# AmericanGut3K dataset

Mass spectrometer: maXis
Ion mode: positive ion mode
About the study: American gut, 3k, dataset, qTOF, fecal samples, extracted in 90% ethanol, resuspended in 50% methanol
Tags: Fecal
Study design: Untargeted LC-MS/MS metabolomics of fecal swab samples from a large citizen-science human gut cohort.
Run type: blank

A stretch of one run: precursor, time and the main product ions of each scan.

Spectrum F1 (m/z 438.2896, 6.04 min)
strong (>30%): 438.2912
medium (5-30%): 161.1337 175.1381 185.0348 199.2010 244.9024 269.1641 312.8040 375.2596 379.1715 383.0953 395.2769 418.9585 426.9694

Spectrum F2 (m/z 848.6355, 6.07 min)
strong (>30%): 831.6076 848.6379
medium (5-30%): 108.9284 117.0907 169.1004 175.1211 175.1381 244.1008 271.2000 292.2213 330.2019 397.2677 432.9992 459.0325 496.8848 540.0667 571.2389 622.0357 758.9514 764.8577 773.2525 793.8486 832.6044 846.9875

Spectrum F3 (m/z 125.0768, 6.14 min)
strong (>30%): 125.0807
medium (5-30%): 84.9596 99.0561 110.0596

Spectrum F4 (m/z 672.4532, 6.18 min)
strong (>30%): 672.4504
medium (5-30%): 87.0449 111.9761 203.0895 203.1256 221.1352 242.0791 252.1451 253.1455 261.1727 262.1689 288.1592 315.1519 339.1485 349.2589 433.2148 463.2548 476.2767 547.9382 585.4204 669.3455
weak (<5%): 371.2449 542.9781

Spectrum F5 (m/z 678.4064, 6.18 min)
strong (>30%): 678.4100
medium (5-30%): 98.9765 189.0496 316.1428 319.2077 321.0748 367.2833 474.2710 487.3084 503.0623 531.3101 571.0063 572.8531 592.9911 597.4868 606.9790 631.5901 676.3365

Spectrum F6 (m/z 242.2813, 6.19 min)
strong (>30%): 242.2815
medium (5-30%): 85.1009 99.0881 158.0053 183.1777

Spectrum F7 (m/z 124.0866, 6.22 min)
strong (>30%): 124.0882
weak (<5%): 103.0957

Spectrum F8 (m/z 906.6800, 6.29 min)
strong (>30%): 117.0910 173.1183 175.1306 180.8912 237.1118 386.1852 521.0963 534.0919 647.0076 656.9098 659.0738 764.6472 771.9664 795.5231 834.8962 890.6014

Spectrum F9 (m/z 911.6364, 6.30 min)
strong (>30%): 911.6321
medium (5-30%): 117.0890
weak (<5%): 116.0820 143.0804 173.0015 233.1761 292.8852 309.2154 475.2699 587.9036 737.4998 796.5323 805.8192 813.5943 836.5693 872.9698 887.9948 896.8754 907.7018 908.4512 909.4397 909.6885

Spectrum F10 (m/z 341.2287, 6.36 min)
strong (>30%): 341.2286
medium (5-30%): 81.0705 82.9418 107.9686 172.1408 174.9570 177.1539 239.2381 256.2076 297.1575 306.1408 310.8604 323.2114 339.2187 339.2711

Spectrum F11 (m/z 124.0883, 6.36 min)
strong (>30%): 124.0887
medium (5-30%): 83.0591
weak (<5%): 90.9517

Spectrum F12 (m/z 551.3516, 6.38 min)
strong (>30%): 551.3544
medium (5-30%): 87.0445 165.1556 166.0062 242.2829 251.0795 296.2354 303.1432 305.2431 341.0858 441.1843 445.9832 495.8168 548.0675

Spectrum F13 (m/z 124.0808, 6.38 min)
strong (>30%): 84.9544

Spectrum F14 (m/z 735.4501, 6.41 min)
strong (>30%): 689.4421 735.4521
medium (5-30%): 209.1183 299.1556 341.1949 380.9393 631.4067 690.4542 731.5146
weak (<5%): 87.0389 156.0896 244.9779 270.9304 475.2784 732.3384

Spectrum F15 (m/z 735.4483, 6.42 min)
strong (>30%): 735.4512
medium (5-30%): 88.0488 594.1391 623.0506 689.4600 690.3873 702.5524 717.0345
weak (<5%): 159.0067 261.1733 323.3014 359.0907 368.0149 426.2131 437.1815 493.2278 497.2796 575.3465 587.1719 591.5242 592.5566 680.2168 690.1854 701.0141 720.2852

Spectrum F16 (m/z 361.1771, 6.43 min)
strong (>30%): 361.1766
medium (5-30%): 80.9448 109.1008 161.0188 178.9745 191.1794 195.0960 210.9618 249.8843 261.1607 288.2030 324.2520 337.8104 341.2615 349.2101 349.2422

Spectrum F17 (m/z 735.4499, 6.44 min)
strong (>30%): 735.4528
medium (5-30%): 176.0641 241.1017 549.9028 591.5331 592.5374 631.4075 689.4515 732.4845
weak (<5%): 87.0426 246.0355 254.8235 274.0297 341.1862 361.1730 403.2984 415.3604 459.9337 517.0576 587.1692 589.3616 628.1389 632.4055 690.4305 733.5500 733.6168

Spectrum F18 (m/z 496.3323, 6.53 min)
strong (>30%): 496.3310
medium (5-30%): 117.0920 186.1219 195.1008 232.1239 367.2361 493.3189 494.5611
weak (<5%): 277.8029 363.1636 480.3417 493.5517

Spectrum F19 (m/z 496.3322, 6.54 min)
strong (>30%): 496.3294
medium (5-30%): 186.1208 269.0330 350.3093 371.1616 371.2279 439.2306 493.2196 494.5577

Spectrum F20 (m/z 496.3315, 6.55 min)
strong (>30%): 496.3294
medium (5-30%): 117.0836 153.0555 262.9161 314.9130 411.0936 439.8137 475.8110
weak (<5%): 177.1111 366.7083 409.2474

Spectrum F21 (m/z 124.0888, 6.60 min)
strong (>30%): 124.0867
weak (<5%): 99.9471

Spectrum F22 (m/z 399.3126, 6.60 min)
strong (>30%): 399.3096
medium (5-30%): 82.9445 115.9609 117.0120 123.1137 127.0525 133.9688 151.9801 168.0753 198.0659 210.0670 227.9343 248.9234 343.1920 357.0023 379.3039 380.2213 380.3172 387.0041 387.9790 397.3208
weak (<5%): 141.9788 283.2642 356.8341

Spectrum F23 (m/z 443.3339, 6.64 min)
strong (>30%): 443.3327
medium (5-30%): 101.0700 105.0759 268.0984 284.2936 301.1463
weak (<5%): 80.9377 132.9926 304.2204 399.2278 427.9726 438.0097

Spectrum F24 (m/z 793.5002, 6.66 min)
strong (>30%): 793.4898
medium (5-30%): 747.4802
weak (<5%): 128.0457 133.0833 139.9503 173.0187 203.1265 244.0889 254.1465 301.0971 304.1612 361.2106 502.9001 598.4014 608.5334 632.3965 723.0676 733.0272 735.4363 748.5262 771.0191 773.2015 780.4172 789.5436 789.6282 789.9429 790.5844

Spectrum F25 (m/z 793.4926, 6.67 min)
strong (>30%): 793.4901
medium (5-30%): 86.0947 87.0440 88.0470 220.9952 261.1679 298.1898 415.9769 441.2161 520.2896 531.2198 616.2161 623.4948 631.3975 650.9817 680.4745 689.4191 690.4645 728.9650 747.4941 748.4842 789.5393 790.5264 790.5782
weak (<5%): 107.9654 683.2529 787.2784

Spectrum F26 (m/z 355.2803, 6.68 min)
strong (>30%): 355.2805
medium (5-30%): 121.0697 313.3002 315.3004 331.2992 332.3171 333.3086 353.3013
weak (<5%): 79.0196 85.0457 89.0424 89.0630 111.0645 117.0740 131.0869 199.0902 230.1400 232.7716 301.0279 313.1884 337.0024 350.3180

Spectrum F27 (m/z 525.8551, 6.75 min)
strong (>30%): 89.0588 273.1905 327.2003 509.3986 525.8482
medium (5-30%): 176.1309 258.9909 303.8440 310.2012 328.2009 339.2510 484.2882 509.4767 510.4212 515.3779

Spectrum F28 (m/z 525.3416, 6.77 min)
strong (>30%): 117.0905 121.0133 135.1220 327.1978 383.2240 511.4184
medium (5-30%): 133.0801 242.2805 392.9302 393.2235 400.2760 466.9718 477.0969 480.7312 509.4026 514.3597 522.6095 523.5381

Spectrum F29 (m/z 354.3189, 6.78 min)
strong (>30%): 75.0256 77.0260 117.0702 131.0887 152.1005 230.1452 313.3125 331.3054 338.3490 349.3121
medium (5-30%): 107.0502 123.0658 133.0887 162.1409 205.1993 255.1406 312.9931 314.3030 332.3079

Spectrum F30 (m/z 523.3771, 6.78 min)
strong (>30%): 117.0910 130.0874 177.1170 186.1195 206.1079 273.1889 278.2278 281.1690 317.0853 337.8564 348.2047 382.1858 407.3068 447.3122 454.2512 467.1614 500.8974 506.3293 514.2978
